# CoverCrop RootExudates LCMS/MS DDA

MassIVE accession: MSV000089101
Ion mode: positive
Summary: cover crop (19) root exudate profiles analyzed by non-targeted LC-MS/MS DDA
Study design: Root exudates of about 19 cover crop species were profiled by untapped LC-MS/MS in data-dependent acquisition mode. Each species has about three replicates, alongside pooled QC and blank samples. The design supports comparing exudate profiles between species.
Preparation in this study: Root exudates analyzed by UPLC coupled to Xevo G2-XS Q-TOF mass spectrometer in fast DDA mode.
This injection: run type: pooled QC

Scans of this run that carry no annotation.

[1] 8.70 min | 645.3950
m/z 375.184 [100]  254.094 [89]  352.187 [69]  361.882 [64]  624.316 [64]  237.054 [60]  257.204 [55]  639.720 [55]  564.312 [45]  367.224 [44]  380.678 [44]  253.198 [42]  355.222 [42]  242.170 [40]  245.137 [40]  259.115 [40]  495.977 [40]  247.236 [38].

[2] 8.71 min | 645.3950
m/z 490.756 [100]  491.269 [57]  505.224 [46]  308.199 [45]  534.161 [43]  566.323 [40]  140.068 [37]  250.154 [37]  455.032 [36]  474.719 [36]  629.366 [36]  235.095 [33]  605.342 [33]  438.227 [30]  441.186 [30]  436.217 [29]  361.115 [28]  441.924 [27].

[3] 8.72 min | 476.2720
m/z 402.281 [100]  356.844 [88]  396.115 [72]  225.084 [65]  377.155 [64]  441.199 [62]  449.296 [60]  380.678 [59]  394.950 [59]  350.953 [53]  354.273 [52]  405.192 [52]  467.824 [52]  253.932 [50]  394.139 [45]  458.361 [45]  161.102 [43]  181.086 [43].

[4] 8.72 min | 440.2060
m/z 359.168 [100]  229.138 [85]  341.269 [31]  359.142 [31]  399.214 [31]  293.185 [30]  176.970 [26]  279.202 [26]  321.142 [25]  303.131 [24]  273.175 [21]  404.336 [20]  327.152 [19]  266.072 [18]  157.964 [18]  199.984 [18]  358.157 [18]  400.158 [18].

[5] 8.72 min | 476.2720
m/z 353.108 [100]  394.125 [75]  349.117 [74]  418.207 [64]  416.174 [44]  135.083 [41]  395.087 [41]  353.094 [32]  292.216 [32]  334.173 [32]  458.223 [32]  199.080 [30]  394.144 [28]  365.186 [26]  395.073 [26]  224.140 [25]  274.181 [25]  448.688 [25].

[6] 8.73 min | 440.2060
m/z 359.145 [100]  231.141 [95]  259.219 [93]  401.166 [88]  269.227 [77]  173.082 [74]  399.184 [70]  117.097 [63]  283.158 [63]  323.275 [63]  357.203 [60]  192.075 [58]  290.084 [58]  404.237 [58]  163.151 [56]  285.143 [56]  289.143 [56]  337.240 [56].

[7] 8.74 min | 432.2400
m/z 261.157 [100]  432.239 [93]  391.244 [77]  124.122 [74]  251.133 [72]  182.917 [65]  217.121 [58]  351.271 [58]  386.309 [55]  415.282 [55]  361.225 [54]  396.315 [52]  248.212 [51]  351.132 [51]  281.175 [49]  415.262 [49]  207.081 [46]  111.123 [45].

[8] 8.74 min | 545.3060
m/z 431.157 [100]  499.276 [73]  376.259 [63]  504.268 [55]  529.138 [55]  389.151 [53]  451.263 [44]  405.152 [42]  254.104 [41]  509.259 [41]  316.152 [40]  433.158 [40]  429.277 [38]  524.999 [37]  355.140 [36]  422.104 [36]  428.280 [36]  365.313 [35].

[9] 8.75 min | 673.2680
m/z 353.137 [100]  343.131 [44]  344.130 [11]  354.138 [8]  437.239 [5]  656.402 [4]  592.287 [4]  497.378 [3]  292.105 [3]  354.119 [3]  472.310 [2]  214.058 [2]  659.841 [2]  392.208 [2]  116.080 [2]  515.760 [2]  637.355 [2]  303.150 [2].

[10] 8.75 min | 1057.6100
m/z 1057.617 [100]  909.339 [18]  627.653 [11]  800.403 [10]  1011.416 [10]  904.339 [9]  799.212 [8]  253.147 [7]  1044.538 [7]  575.290 [7]  858.396 [7]  892.968 [7]  906.707 [7]  1039.572 [7]  1041.395 [7]  699.375 [7]  671.039 [7]  1015.388 [7].

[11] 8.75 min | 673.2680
m/z 353.139 [100]  343.131 [53]  344.132 [14]  673.267 [12]  354.140 [8]  591.965 [4]  343.179 [3]  498.261 [3]  392.196 [3]  656.350 [2]  410.182 [2]  547.230 [2]  207.073 [2]  295.238 [2]  303.951 [2]  359.109 [2]  277.093 [2]  380.863 [2].

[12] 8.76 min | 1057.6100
m/z 1057.607 [100]  221.125 [10]  1023.616 [7]  915.560 [6]  897.971 [5]  779.365 [5]  968.136 [5]  977.389 [5]  1011.401 [5]  1014.270 [5]  1053.878 [5]  663.245 [5]  908.871 [5]  1016.394 [5]  780.102 [4]  937.394 [4]  479.113 [4]  909.463 [4].

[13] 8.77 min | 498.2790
m/z 375.152 [100]  337.124 [40]  357.214 [37]  400.256 [26]  192.945 [25]  86.099 [22]  221.038 [21]  457.259 [20]  472.335 [20]  489.846 [20]  111.014 [19]  480.308 [19]  285.199 [18]  266.173 [18]  310.241 [18]  171.108 [17]  219.138 [16]  269.196 [16].

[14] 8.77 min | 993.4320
m/z 993.426 [100]  663.273 [41]  838.880 [16]  971.608 [9]  679.246 [8]  738.463 [8]  325.242 [7]  679.316 [7]  664.296 [7]  808.251 [6]  665.302 [5]  746.271 [5]  826.939 [5]  516.836 [5]  607.249 [5]  697.021 [5]  897.771 [5]  664.267 [5].

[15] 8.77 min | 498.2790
m/z 214.161 [100]  375.150 [95]  376.163 [77]  334.865 [70]  149.028 [55]  481.289 [44]  258.245 [43]  447.723 [37]  277.074 [33]  289.203 [30]  373.268 [30]  459.173 [30]  121.092 [29]  427.267 [29]  252.197 [28]  374.212 [28]  393.157 [28]  463.229 [28].

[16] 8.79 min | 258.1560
m/z 176.108 [100]  131.086 [23]  158.099 [21]  177.113 [17]  149.050 [14]  159.081 [12]  126.042 [10]  162.092 [9]  91.056 [9]  154.071 [8]  161.086 [8]  132.090 [7]  159.094 [7]  200.124 [7]  154.083 [7]  117.069 [6]  171.121 [6]  124.126 [6].

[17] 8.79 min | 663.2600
m/z 343.134 [100]  344.137 [16]  455.189 [8]  133.095 [6]  577.917 [5]  225.013 [4]  593.415 [4]  337.202 [4]  471.342 [4]  324.154 [3]  645.360 [3]  151.008 [3]  470.897 [3]  605.306 [3]  99.083 [3]  469.270 [3]  600.384 [3]  295.185 [3].

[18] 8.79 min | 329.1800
m/z 81.079 [100]  81.040 [49]  148.041 [41]  107.045 [32]  207.138 [26]  107.084 [25]  207.124 [25]  211.160 [25]  261.148 [25]  294.184 [25]  121.101 [24]  219.871 [24]  269.196 [24]  149.126 [23]  287.102 [23]  312.274 [23]  205.984 [21]  289.268 [21].

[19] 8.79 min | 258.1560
m/z 176.105 [100]  176.113 [53]  158.100 [35]  133.103 [20]  131.086 [13]  136.918 [12]  159.081 [11]  160.088 [9]  184.120 [7]  106.035 [7]  123.122 [7]  159.090 [6]  159.097 [6]  154.077 [6]  95.085 [6]  105.030 [5]  160.114 [5]  212.114 [5].

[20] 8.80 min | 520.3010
m/z 235.140 [100]  320.166 [98]  471.163 [98]  141.094 [97]  402.302 [81]  289.063 [76]  503.325 [76]  275.178 [74]  184.074 [72]  283.168 [66]  349.136 [62]  419.204 [57]  479.102 [57]  222.089 [53]  351.121 [52]  223.069 [50]  359.275 [47]  138.065 [45].

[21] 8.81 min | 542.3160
m/z 348.665 [100]  399.119 [71]  355.162 [68]  222.129 [64]  534.305 [63]  155.041 [59]  524.431 [45]  445.768 [42]  373.236 [38]  373.259 [36]  506.315 [33]  458.212 [32]  199.171 [31]  224.160 [31]  339.027 [31]  343.141 [29]  525.328 [29]  377.163 [28].

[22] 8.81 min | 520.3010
m/z 388.346 [100]  436.183 [78]  179.105 [57]  375.121 [55]  456.241 [50]  480.275 [50]  477.775 [48]  264.074 [47]  459.277 [47]  236.141 [43]  461.296 [43]  155.110 [42]  438.291 [42]  181.018 [40]  185.950 [40]  411.242 [40]  460.347 [40]  221.121 [38].

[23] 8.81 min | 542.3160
m/z 401.215 [100]  101.062 [87]  447.277 [67]  419.973 [62]  199.179 [60]  229.045 [57]  286.202 [57]  232.917 [55]  417.224 [50]  210.155 [48]  133.082 [47]  199.169 [45]  299.217 [45]  466.202 [45]  422.341 [43]  425.274 [43]  360.264 [42]  440.232 [38].

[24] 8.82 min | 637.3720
m/z 439.150 [100]  603.275 [83]  539.171 [68]  552.847 [66]  319.073 [57]  338.219 [55]  421.126 [55]  542.323 [48]  213.121 [46]  137.060 [45]  435.239 [45]  598.258 [45]  233.095 [42]  620.498 [42]  437.234 [38]  497.339 [38]  293.160 [37]  410.198 [35].

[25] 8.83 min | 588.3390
m/z 100.110 [100]  548.845 [83]  356.199 [79]  519.031 [66]  588.341 [43]  575.004 [41]  559.295 [40]  221.132 [38]  67.055 [37]  569.364 [37]  471.389 [36]  131.045 [35]  543.284 [35]  158.131 [33]  409.211 [33]  505.130 [33]  571.177 [33]  323.105 [30].

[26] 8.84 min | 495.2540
m/z 144.078 [100]  207.179 [56]  308.240 [56]  372.765 [49]  392.320 [49]  345.239 [46]  217.153 [45]  459.841 [43]  311.049 [42]  186.928 [41]  451.225 [37]  349.129 [36]  478.332 [35]  391.115 [33]  436.369 [33]  131.092 [31]  399.175 [29]  255.114 [26].

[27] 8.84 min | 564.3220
m/z 253.213 [100]  432.309 [72]  441.796 [72]  547.407 [69]  376.195 [64]  505.149 [62]  521.269 [60]  189.026 [53]  483.128 [47]  282.208 [45]  309.175 [45]  387.147 [45]  133.085 [43]  188.136 [43]  219.024 [43]  327.177 [43]  397.972 [43]  555.268 [43].

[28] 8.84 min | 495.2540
m/z 495.250 [100]  260.183 [46]  188.105 [37]  435.766 [37]  414.230 [33]  397.114 [30]  216.140 [28]  283.772 [28]  335.275 [27]  191.108 [25]  381.179 [25]  254.123 [24]  465.795 [24]  194.112 [24]  293.197 [23]  456.207 [23]  179.091 [23]  375.198 [23].

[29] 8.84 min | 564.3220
m/z 564.330 [100]  100.119 [27]  238.183 [22]  414.268 [21]  246.080 [20]  317.184 [20]  261.139 [19]  329.126 [19]  345.127 [18]  528.223 [18]  315.218 [17]  405.223 [17]  213.109 [16]  367.795 [16]  317.100 [15]  376.248 [15]  448.338 [15]  503.354 [15].

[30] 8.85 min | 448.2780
m/z 351.320 [100]  109.111 [97]  327.157 [96]  408.224 [93]  188.084 [92]  367.151 [78]  364.175 [73]  408.249 [73]  267.115 [70]  191.180 [59]  356.160 [59]  332.153 [51]  402.077 [49]  412.188 [49]  431.162 [49]  194.061 [47]  407.212 [46]  237.173 [44].

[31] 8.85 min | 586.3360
m/z 218.143 [100]  496.271 [77]  287.174 [63]  233.170 [59]  259.095 [45]  381.194 [42]  431.108 [32]  181.088 [27]  223.038 [23]  509.287 [23]  577.634 [23]  59.051 [22]  317.173 [22]  90.014 [21]  199.173 [21]  411.159 [21]  505.115 [21]  545.152 [21].

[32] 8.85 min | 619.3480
m/z 171.111 [100]  208.144 [70]  309.062 [64]  327.178 [61]  519.329 [51]  406.181 [50]  357.133 [49]  243.128 [47]  387.110 [44]  574.400 [43]  121.104 [41]  311.181 [41]  569.018 [37]  584.120 [37]  361.131 [36]  578.283 [36]  602.338 [36]  439.237 [34].

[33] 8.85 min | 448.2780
m/z 408.238 [100]  367.155 [40]  349.202 [33]  403.241 [29]  267.126 [28]  272.093 [27]  303.151 [19]  334.135 [16]  381.189 [16]  153.913 [15]  382.261 [14]  320.109 [13]  376.191 [13]  252.231 [13]  260.189 [13]  220.963 [12]  332.231 [12]  298.149 [12].

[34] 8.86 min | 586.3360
m/z 199.171 [100]  520.795 [71]  470.254 [65]  381.173 [56]  355.200 [55]  100.124 [53]  479.782 [53]  326.117 [51]  117.095 [50]  545.010 [50]  347.061 [47]  166.116 [45]  367.142 [45]  540.347 [45]  276.205 [39]  307.148 [38]  314.037 [38]  424.734 [38].

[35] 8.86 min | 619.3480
m/z 539.277 [100]  519.316 [87]  207.069 [83]  471.574 [78]  579.146 [74]  559.380 [70]  501.018 [65]  341.219 [64]  235.172 [62]  569.214 [62]  447.289 [60]  268.139 [59]  503.373 [59]  580.054 [56]  435.232 [51]  476.245 [51]  493.227 [51]  601.997 [51].

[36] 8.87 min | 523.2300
m/z 514.320 [100]  250.113 [48]  483.317 [46]  367.150 [43]  383.192 [37]  224.070 [35]  380.124 [34]  425.377 [34]  149.102 [32]  194.101 [30]  412.844 [29]  463.239 [28]  204.102 [28]  343.110 [27]  506.311 [27]  367.162 [26]  305.098 [26]  381.226 [26].

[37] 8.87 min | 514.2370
m/z 100.117 [100]  470.242 [51]  318.102 [45]  117.093 [44]  357.158 [42]  473.154 [39]  474.317 [39]  324.901 [37]  395.188 [37]  351.128 [35]  451.218 [35]  232.045 [32]  343.109 [32]  428.683 [30]  278.167 [29]  456.810 [28]  473.288 [28]  89.059 [27].

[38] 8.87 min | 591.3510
m/z 591.359 [100]  471.184 [25]  510.074 [21]  419.230 [17]  419.658 [15]  366.675 [14]  215.002 [13]  451.259 [13]  97.069 [13]  173.088 [12]  510.332 [12]  507.757 [11]  359.699 [11]  143.086 [10]  564.807 [10]  280.231 [10]  341.195 [10]  388.174 [10].

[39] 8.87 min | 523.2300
m/z 261.145 [100]  399.186 [34]  441.130 [34]  287.069 [31]  377.707 [31]  404.338 [31]  368.155 [28]  384.130 [28]  454.268 [27]  123.083 [26]  252.152 [26]  129.054 [25]  404.070 [25]  441.819 [25]  483.264 [25]  379.191 [23]  167.070 [22]  314.251 [22].

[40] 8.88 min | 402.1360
m/z 283.264 [100]  284.264 [16]  362.298 [4]  361.177 [4]  322.252 [4]  345.167 [4]  283.284 [4]  111.041 [3]  234.841 [3]  306.198 [3]  361.150 [3]  284.279 [2]  310.217 [2]  171.114 [2]  172.114 [2]  358.275 [2]  223.105 [2]  328.169 [2].

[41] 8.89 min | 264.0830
m/z 249.139 [100]  250.143 [98]  119.089 [61]  145.099 [53]  191.152 [53]  223.149 [53]  215.144 [48]  234.133 [47]  133.108 [45]  193.104 [42]  136.945 [39]  219.128 [39]  166.122 [38]  204.149 [38]  207.083 [38]  249.157 [36]  107.077 [34]  95.073 [33].

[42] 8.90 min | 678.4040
m/z 605.335 [100]  105.076 [98]  332.212 [94]  453.107 [77]  180.910 [75]  660.513 [75]  235.190 [63]  537.192 [62]  133.093 [60]  454.277 [58]  620.202 [56]  337.826 [52]  409.213 [52]  552.295 [50]  138.066 [48]  437.936 [48]  183.096 [46]  253.176 [46].

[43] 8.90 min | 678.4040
m/z 519.814 [100]  326.285 [67]  620.428 [59]  665.315 [57]  278.169 [54]  333.136 [54]  341.093 [54]  602.593 [54]  555.121 [52]  660.362 [51]  195.892 [49]  242.027 [48]  368.144 [48]  493.149 [48]  409.227 [44]  207.079 [43]  591.966 [43]  616.260 [43].

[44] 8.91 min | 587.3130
m/z 418.215 [100]  418.242 [75]  399.230 [43]  396.254 [34]  192.099 [31]  317.186 [29]  540.357 [27]  456.328 [26]  397.136 [26]  396.104 [23]  228.135 [21]  453.251 [21]  321.166 [18]  276.902 [18]  332.255 [18]  343.133 [18]  353.177 [18]  361.120 [18].

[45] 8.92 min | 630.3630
m/z 389.188 [100]  133.089 [98]  304.185 [76]  381.155 [72]  435.136 [70]  440.751 [61]  513.214 [61]  369.236 [59]  396.181 [59]  618.225 [59]  255.201 [57]  485.779 [57]  589.169 [54]  232.189 [52]  327.214 [52]  489.282 [52]  521.242 [52]  357.211 [50].

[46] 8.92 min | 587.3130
m/z 418.222 [100]  399.229 [41]  418.205 [31]  548.055 [31]  526.297 [25]  425.761 [25]  399.138 [22]  270.303 [21]  585.269 [21]  305.169 [20]  502.279 [20]  548.035 [18]  503.128 [17]  423.305 [16]  540.318 [15]  232.121 [14]  400.225 [14]  164.000 [14].

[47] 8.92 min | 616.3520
m/z 341.183 [100]  394.213 [80]  443.181 [80]  117.095 [67]  599.323 [67]  359.170 [62]  585.250 [62]  418.178 [60]  611.049 [60]  495.161 [56]  267.181 [53]  299.062 [47]  608.306 [47]  281.184 [45]  533.181 [45]  559.278 [45]  575.273 [45]  587.788 [45].

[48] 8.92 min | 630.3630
m/z 518.784 [100]  591.327 [82]  525.133 [80]  388.152 [75]  405.109 [73]  531.389 [73]  568.595 [68]  475.258 [64]  542.319 [64]  191.127 [61]  589.333 [61]  221.138 [59]  461.087 [59]  531.258 [59]  425.185 [55]  505.237 [55]  590.147 [55]  139.146 [52].

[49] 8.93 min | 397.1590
m/z 357.145 [100]  357.165 [37]  213.127 [20]  235.121 [20]  255.147 [15]  219.095 [15]  296.826 [15]  287.135 [14]  83.053 [11]  107.087 [11]  226.091 [11]  210.147 [10]  203.133 [10]  331.205 [10]  171.117 [10]  351.191 [9]  84.966 [8]  380.259 [8].

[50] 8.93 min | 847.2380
m/z 847.233 [100]  819.607 [14]  384.220 [13]  501.608 [13]  196.036 [10]  455.283 [9]  651.684 [8]  513.292 [7]  435.135 [7]  746.994 [7]  826.345 [7]  829.443 [7]  233.024 [6]  492.208 [6]  451.998 [6]  650.241 [6]  782.647 [6]  745.278 [5].

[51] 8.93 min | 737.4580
m/z 673.678 [100]  697.389 [100]  557.626 [85]  600.873 [77]  361.259 [75]  715.883 [63]  655.954 [56]  275.216 [52]  536.997 [52]  678.018 [52]  381.155 [50]  535.933 [50]  612.504 [50]  579.361 [48]  615.959 [48]  528.106 [46]  131.082 [44]  367.186 [44].

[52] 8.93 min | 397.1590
m/z 357.150 [100]  251.233 [21]  310.198 [11]  127.055 [9]  210.141 [8]  224.035 [7]  223.153 [7]  368.207 [6]  378.284 [6]  231.127 [5]  259.328 [5]  312.835 [5]  156.099 [5]  357.220 [5]  260.020 [5]  356.210 [4]  83.088 [4]  137.065 [4].

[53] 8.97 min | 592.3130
m/z 451.239 [100]  419.207 [55]  483.263 [50]  391.210 [37]  420.214 [34]  423.243 [33]  387.181 [27]  452.241 [27]  331.203 [16]  388.183 [15]  592.316 [13]  419.189 [13]  419.227 [13]  543.277 [12]  359.192 [10]  516.305 [10]  207.134 [9]  556.347 [9].

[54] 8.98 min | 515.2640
m/z 351.133 [100]  352.138 [57]  100.114 [42]  393.165 [24]  100.108 [22]  369.138 [20]  392.166 [20]  370.157 [20]  476.273 [19]  203.009 [19]  387.179 [19]  451.240 [18]  515.262 [17]  359.181 [16]  417.112 [14]  422.166 [14]  447.273 [13]  357.142 [13].

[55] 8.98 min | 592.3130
m/z 451.232 [100]  419.214 [29]  387.180 [18]  419.198 [15]  452.240 [12]  235.129 [7]  511.960 [6]  360.188 [5]  147.125 [5]  483.252 [5]  483.276 [5]  392.201 [5]  359.192 [5]  484.294 [5]  360.201 [5]  388.182 [5]  423.242 [5]  224.113 [4].

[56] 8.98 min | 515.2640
m/z 351.132 [100]  392.158 [24]  352.152 [15]  369.165 [13]  100.118 [12]  100.108 [11]  447.131 [11]  359.171 [9]  458.121 [9]  231.133 [7]  433.123 [7]  393.166 [7]  393.732 [7]  207.098 [7]  393.121 [6]  373.201 [6]  319.196 [6]  133.088 [6].

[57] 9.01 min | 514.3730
m/z 351.132 [100]  133.086 [52]  392.150 [25]  89.060 [21]  281.162 [18]  388.749 [13]  473.250 [13]  171.169 [13]  167.095 [12]  423.240 [12]  365.293 [11]  355.905 [10]  405.243 [10]  433.111 [9]  290.162 [8]  359.184 [8]  374.180 [8]  388.126 [8].

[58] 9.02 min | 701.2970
m/z 367.155 [100]  161.118 [20]  367.175 [15]  517.163 [15]  175.130 [14]  684.333 [14]  659.984 [14]  683.321 [14]  684.300 [14]  175.136 [11]  357.142 [9]  155.059 [9]  354.350 [9]  369.157 [8]  345.897 [7]  103.074 [7]  262.940 [7]  415.109 [7].

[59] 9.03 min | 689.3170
m/z 689.324 [100]  367.154 [66]  368.177 [8]  625.432 [7]  160.139 [6]  521.129 [6]  489.735 [5]  365.244 [5]  497.216 [5]  602.257 [4]  643.380 [4]  516.276 [4]  411.345 [4]  522.267 [4]  112.094 [4]  630.475 [4]  607.288 [3]  101.061 [3].

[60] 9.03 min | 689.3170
m/z 689.324 [100]  367.150 [79]  367.162 [36]  521.128 [11]  368.148 [10]  368.170 [7]  369.163 [5]  523.322 [5]  553.292 [4]  521.163 [4]  564.958 [4]  111.048 [4]  370.149 [4]  503.072 [4]  667.724 [4]  379.255 [4]  423.249 [4]  179.067 [3].
